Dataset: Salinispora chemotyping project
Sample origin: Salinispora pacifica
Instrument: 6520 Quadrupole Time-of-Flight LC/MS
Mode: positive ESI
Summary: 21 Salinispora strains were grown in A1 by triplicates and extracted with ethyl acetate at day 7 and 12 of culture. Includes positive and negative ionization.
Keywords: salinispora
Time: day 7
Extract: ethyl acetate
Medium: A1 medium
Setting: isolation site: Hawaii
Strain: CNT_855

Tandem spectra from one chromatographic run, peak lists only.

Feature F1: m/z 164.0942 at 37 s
peak_mz & intensity \\
146.9626 & 0.052 \\
164.0926 & 1.000 \\

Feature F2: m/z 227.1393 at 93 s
peak_mz & intensity \\
106.0645 & 0.030 \\
114.0561 & 0.663 \\
114.0888 & 0.385 \\
115.0951 & 0.531 \\
115.1263 & 0.070 \\
115.1412 & 0.035 \\
124.0894 & 0.066 \\
128.1037 & 0.212 \\
135.0900 & 0.049 \\
136.1111 & 0.364 \\
143.0817 & 0.064 \\
143.0983 & 0.041 \\
153.1355 & 0.173 \\
171.1573 & 0.055 \\
208.0969 & 0.061 \\
227.1411 & 1.000 \\

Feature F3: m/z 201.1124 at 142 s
peak_mz & intensity \\
117.0539 & 0.400 \\
140.0774 & 0.316 \\
183.0992 & 1.000 \\

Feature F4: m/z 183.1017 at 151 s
peak_mz & intensity \\
105.0694 & 0.210 \\
109.1004 & 1.000 \\
168.0748 & 0.235 \\
183.0993 & 0.691 \\

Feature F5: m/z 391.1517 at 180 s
peak_mz & intensity \\
109.0629 & 0.143 \\
121.0977 & 0.436 \\
122.1409 & 0.106 \\
137.0608 & 0.643 \\
139.1071 & 0.202 \\
177.0917 & 1.000 \\
177.1481 & 0.074 \\
184.1385 & 0.308 \\
186.1851 & 0.056 \\
207.0925 & 0.497 \\
207.1246 & 0.057 \\
235.0356 & 0.589 \\
249.0449 & 0.216 \\

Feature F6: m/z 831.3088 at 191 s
peak_mz & intensity \\
424.6513 & 0.060 \\
427.1470 & 1.000 \\
428.1519 & 0.078 \\
831.3018 & 0.491 \\

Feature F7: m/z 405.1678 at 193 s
peak_mz & intensity \\
135.1152 & 0.493 \\
135.1288 & 0.216 \\
135.1653 & 0.049 \\
137.0587 & 1.000 \\
153.1253 & 0.577 \\
165.0876 & 0.296 \\
167.0068 & 0.147 \\
178.0385 & 0.107 \\
234.9929 & 0.185 \\
235.0037 & 0.163 \\
235.0352 & 0.907 \\
235.8098 & 0.075 \\
249.0485 & 0.257 \\
263.0606 & 0.489 \\

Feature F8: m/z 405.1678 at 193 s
peak_mz & intensity \\
107.0485 & 0.596 \\
109.0652 & 1.000 \\
119.0470 & 0.376 \\
119.0933 & 0.047 \\
126.8777 & 0.050 \\
137.0651 & 0.170 \\
155.0723 & 0.295 \\

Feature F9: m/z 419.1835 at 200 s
peak_mz & intensity \\
107.0818 & 0.238 \\
107.1117 & 0.102 \\
109.0629 & 0.126 \\
111.0832 & 0.260 \\
111.1111 & 0.065 \\
119.0877 & 0.122 \\
121.0996 & 0.343 \\
121.1279 & 0.042 \\
124.0811 & 0.189 \\
135.1245 & 0.093 \\
137.0559 & 0.389 \\
139.1090 & 1.000 \\
139.1318 & 0.190 \\
147.0827 & 0.238 \\
149.1307 & 0.125 \\
151.0710 & 0.203 \\
153.1277 & 0.234 \\
165.0891 & 0.200 \\
235.0324 & 0.206 \\
249.0507 & 0.874 \\
249.1213 & 0.061 \\
263.0659 & 0.862 \\
264.0747 & 0.214 \\
401.1183 & 0.043 \\

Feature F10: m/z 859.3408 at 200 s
peak_mz & intensity \\
382.1012 & 0.042 \\
441.1649 & 1.000 \\
441.3269 & 0.047 \\
442.1711 & 0.143 \\
442.1970 & 0.075 \\
859.3329 & 0.238 \\

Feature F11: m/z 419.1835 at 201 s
peak_mz & intensity \\
123.1174 & 0.046 \\
136.1184 & 0.052 \\
149.1361 & 0.467 \\
151.0763 & 0.114 \\
167.1450 & 0.558 \\
167.1881 & 0.059 \\
167.2001 & 0.044 \\
235.0340 & 0.281 \\
248.1392 & 0.057 \\
248.8668 & 0.043 \\
249.0477 & 0.073 \\
250.0558 & 0.150 \\
263.0655 & 0.114 \\
263.0867 & 0.072 \\
264.0657 & 0.088 \\
401.1689 & 1.000 \\
401.2221 & 0.060 \\
402.1787 & 0.164 \\
402.7293 & 0.050 \\

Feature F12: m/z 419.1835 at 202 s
peak_mz & intensity \\
105.0665 & 0.128 \\
107.0858 & 0.507 \\
109.0661 & 0.332 \\
109.0892 & 0.299 \\
119.0873 & 0.382 \\
137.0584 & 1.000 \\
137.0944 & 0.169 \\
137.1143 & 0.066 \\
235.0336 & 0.494 \\

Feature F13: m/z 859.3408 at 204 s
peak_mz & intensity \\
257.0176 & 0.172 \\
353.7070 & 0.169 \\
434.2648 & 0.045 \\
441.1675 & 1.000 \\
442.0950 & 0.063 \\
442.4138 & 0.061 \\
443.4362 & 0.056 \\

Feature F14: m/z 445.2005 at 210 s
peak_mz & intensity \\
163.0703 & 0.316 \\
167.1450 & 0.113 \\
167.1590 & 0.047 \\
198.1984 & 0.121 \\
243.0406 & 0.040 \\
261.0523 & 0.763 \\
262.0524 & 0.095 \\
265.1230 & 0.200 \\
279.0662 & 0.158 \\
409.1435 & 0.050 \\
424.8245 & 0.056 \\
427.1844 & 1.000 \\
427.2876 & 0.071 \\
428.0902 & 0.047 \\
428.1944 & 0.087 \\
430.6758 & 0.065 \\
445.1953 & 0.149 \\

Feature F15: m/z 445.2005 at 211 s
peak_mz & intensity \\
119.0887 & 0.313 \\
135.0419 & 0.375 \\
149.1302 & 0.371 \\
161.1281 & 0.298 \\
163.0712 & 0.426 \\
243.0425 & 0.052 \\
261.0499 & 0.817 \\
261.0975 & 0.079 \\
289.1683 & 0.179 \\
323.0596 & 0.073 \\
330.2124 & 0.480 \\
427.1839 & 1.000 \\
427.2704 & 0.053 \\
428.0857 & 0.117 \\
430.8995 & 0.068 \\
438.1530 & 0.073 \\

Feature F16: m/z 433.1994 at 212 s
peak_mz & intensity \\
103.0574 & 0.208 \\
105.0682 & 1.000 \\
119.0912 & 0.113 \\
151.0731 & 0.570 \\
151.1158 & 0.055 \\
153.1292 & 0.054 \\
165.0851 & 0.267 \\
378.2459 & 0.047 \\

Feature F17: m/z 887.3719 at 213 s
peak_mz & intensity \\
287.1034 & 0.118 \\
455.1806 & 1.000 \\
455.2800 & 0.076 \\
456.1846 & 0.370 \\

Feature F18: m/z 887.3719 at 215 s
peak_mz & intensity \\
214.8592 & 0.063 \\
256.9812 & 0.042 \\
269.7935 & 0.143 \\
287.1061 & 0.343 \\
330.9818 & 0.063 \\
418.6649 & 0.141 \\
452.4285 & 0.189 \\
455.1772 & 1.000 \\
455.4071 & 0.043 \\
455.4303 & 0.067 \\
455.6594 & 0.210 \\
455.7383 & 0.078 \\
456.1887 & 0.572 \\
860.7137 & 0.092 \\
866.7268 & 0.079 \\

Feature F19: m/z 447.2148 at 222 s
peak_mz & intensity \\
111.0797 & 0.071 \\
149.1307 & 0.157 \\
151.0779 & 0.049 \\
167.1431 & 0.280 \\
168.1420 & 0.113 \\
249.0513 & 0.164 \\
263.0676 & 1.000 \\
264.0673 & 0.115 \\
346.1491 & 0.060 \\
429.2055 & 0.875 \\
429.2576 & 0.114 \\
430.2047 & 0.317 \\
447.2090 & 0.167 \\

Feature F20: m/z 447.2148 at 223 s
peak_mz & intensity \\
105.0712 & 0.734 \\
105.0989 & 0.098 \\
107.0841 & 0.199 \\
119.0827 & 1.000 \\
119.1231 & 0.073 \\
121.1010 & 0.080 \\
150.0699 & 0.677 \\
165.0899 & 0.250 \\
263.0597 & 0.260 \\
374.2973 & 0.048 \\

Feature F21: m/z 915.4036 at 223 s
peak_mz & intensity \\
469.1975 & 1.000 \\
470.1989 & 0.185 \\
915.4036 & 0.107 \\

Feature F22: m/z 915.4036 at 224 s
peak_mz & intensity \\
285.0538 & 0.195 \\
287.1020 & 0.099 \\
469.1909 & 1.000 \\
469.7455 & 0.046 \\
469.9721 & 0.048 \\
470.1971 & 0.199 \\

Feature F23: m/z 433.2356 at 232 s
peak_mz & intensity \\
109.0594 & 0.096 \\
110.0668 & 0.094 \\
123.0386 & 0.099 \\
137.0387 & 0.075 \\
137.0598 & 1.000 \\
165.0867 & 0.073 \\
235.0366 & 0.975 \\
236.0300 & 0.182 \\
263.0632 & 0.079 \\
263.7383 & 0.048 \\

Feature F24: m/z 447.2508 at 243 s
peak_mz & intensity \\
107.0836 & 0.654 \\
109.0626 & 0.385 \\
109.0956 & 0.042 \\
123.0759 & 0.438 \\
123.0993 & 0.087 \\
133.8939 & 0.060 \\
137.0597 & 0.240 \\
137.0786 & 0.047 \\
138.1546 & 0.097 \\
146.0395 & 0.054 \\
151.0740 & 0.277 \\
152.0804 & 0.168 \\
165.0929 & 0.286 \\
179.0076 & 0.604 \\
233.8422 & 0.114 \\
234.7740 & 0.063 \\
235.0395 & 1.000 \\
236.0421 & 0.563 \\
236.0824 & 0.054 \\
248.2214 & 0.060 \\
248.9511 & 0.061 \\
249.0526 & 0.550 \\
249.2916 & 0.043 \\
249.8051 & 0.049 \\
263.0354 & 0.240 \\
263.0688 & 0.398 \\

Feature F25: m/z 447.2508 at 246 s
peak_mz & intensity \\
105.0699 & 1.000 \\
105.1058 & 0.053 \\
109.0608 & 0.495 \\
115.9080 & 0.095 \\
119.0837 & 0.556 \\
119.1027 & 0.171 \\
123.0451 & 0.312 \\
129.1411 & 0.126 \\
133.0619 & 0.695 \\
137.0640 & 0.366 \\
151.0738 & 0.297 \\
178.0431 & 0.105 \\
221.9711 & 0.084 \\
230.8877 & 0.075 \\
318.8579 & 0.136 \\
331.3427 & 0.084 \\
435.1500 & 0.084 \\

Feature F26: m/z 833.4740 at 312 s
peak_mz & intensity \\
235.0343 & 0.757 \\
235.0942 & 0.044 \\
417.2403 & 1.000 \\
418.2426 & 0.120 \\
418.2806 & 0.065 \\
774.3439 & 0.102 \\
774.3838 & 0.074 \\
833.4722 & 0.439 \\

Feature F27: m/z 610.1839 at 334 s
peak_mz & intensity \\
147.0673 & 0.247 \\
149.0405 & 0.210 \\
207.0310 & 0.191 \\
207.9195 & 0.042 \\
221.0829 & 0.271 \\
221.1046 & 0.167 \\
265.9043 & 0.067 \\
266.9989 & 0.389 \\
281.0524 & 1.000 \\
282.0526 & 0.073 \\
285.2592 & 0.080 \\
324.9798 & 0.298 \\
326.9630 & 0.200 \\
355.0690 & 0.809 \\
355.1470 & 0.045 \\
415.0402 & 0.262 \\
